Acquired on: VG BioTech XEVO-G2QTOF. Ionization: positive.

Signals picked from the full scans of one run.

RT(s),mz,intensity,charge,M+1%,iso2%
287,489.283,8.8e2,-,-,-
287,123.081,4.6e2,-,-,-
287,265.156,4.6e2,-,-,-
287,205.071,4.5e2,-,-,-
287,723.349,4.1e2,-,-,-
287,407.261,3.8e2,-,-,-
287,592.294,1.0e3,1,23,-
287,151.075,8.8e2,-,-,-
287,488.266,4.5e2,-,-,-
287,487.269,9.9e2,-,-,-
287,187.096,9.8e2,1,19,-
287,551.234,7.5e2,-,-,-
287,472.286,5.5e2,-,-,-
287,454.281,3.7e2,-,-,-
288,1173.493,5.9e2,1,57,-
288,570.244,6.5e2,-,-,-
288,170.089,8.0e2,-,-,-
288,1173.509,5.8e2,1,59,-
288,533.225,4.3e2,-,-,-
288,423.295,5.5e2,-,-,-
288,590.277,7.0e2,1,35,-
288,459.311,8.1e2,1,20,-
288,609.302,4.8e2,-,-,-
289,313.253,3.9e2,-,-,-
289,405.276,4.6e2,-,-,-
289,125.097,4.0e2,-,-,-
289,395.329,4.3e2,1,22,-
289,570.247,5.1e2,-,-,-
289,609.294,4.2e2,-,-,-
289,607.268,7.1e2,-,-,-
289,345.244,6.2e2,-,-,-
289,187.060,4.2e2,-,-,-
290,299.165,5.0e2,-,-,-
290,721.341,4.7e2,-,-,-
290,551.231,4.5e2,-,-,-
290,457.210,8.7e2,-,-,-
290,327.237,6.6e2,-,-,-
290,423.291,8.1e2,1,32,-
290,607.278,8.1e2,-,-,-
290,187.060,3.8e2,-,-,-
290,574.284,6.0e2,-,-,-
290,299.160,4.1e2,-,-,-
290,625.300,4.2e2,-,-,-
290,610.318,4.2e2,-,-,-
290,442.302,6.1e2,1,39,-
290,567.224,5.8e2,-,-,-
291,345.238,4.2e2,-,-,-
291,549.217,4.4e2,-,-,-
291,607.287,5.1e2,-,-,-
291,423.288,9.9e2,-,-,-
291,405.278,7.9e2,-,-,-
291,739.342,4.4e2,-,-,-
291,574.292,4.2e2,-,-,-
291,604.356,4.2e2,-,-,-
291,495.163,5.4e2,-,-,-
291,309.222,4.6e2,1,25,-
291,611.308,3.8e2,-,-,-
291,327.232,9.6e2,-,-,-
291,345.243,5.4e2,-,-,-
291,421.184,4.8e2,-,-,-
291,498.183,6.0e2,-,-,-
291,585.346,4.7e2,-,-,-
291,608.295,3.8e2,-,-,-
291,603.352,9.6e2,-,-,-
291,594.304,5.1e2,-,-,-
292,551.232,7.0e2,1,44,-
292,327.228,7.5e2,-,-,-
292,442.299,5.8e2,-,-,-
292,569.237,5.9e2,-,-,-
292,621.362,5.4e2,-,-,-
292,133.101,6.7e2,-,-,-
292,499.177,4.8e2,-,-,-
292,457.298,4.0e2,-,-,-
292,970.363,3.9e2,1,65,-
292,955.386,5.1e2,-,-,-
292,136.119,3.9e2,-,-,-
292,109.101,9.1e2,-,-,-
292,441.213,8.4e2,1,36,-
292,512.138,5.9e2,-,-,-
292,176.150,5.4e2,-,-,-
292,1068.519,5.4e2,-,-,-
292,934.464,3.7e2,-,-,-
293,505.281,6.8e2,-,-,-
293,439.204,4.4e2,-,-,-
293,481.204,5.8e2,1,20,-
293,610.298,5.8e2,-,-,-
293,955.399,4.4e2,-,-,-
293,423.202,1.0e3,-,-,-
293,917.431,5.9e2,-,-,-
294,512.133,4.4e2,1,52,-
294,213.174,3.8e2,-,-,-
294,549.219,3.8e2,-,-,-
294,498.174,5.5e2,-,-,-
294,461.230,1.1e3,1,18,-
294,301.177,3.7e2,-,-,-
295,585.239,8.3e2,1,34,-
295,583.220,4.6e2,1,46,-
295,498.192,3.8e2,-,-,-
295,345.245,5.1e2,-,-,-
295,565.206,8.0e2,-,-,-
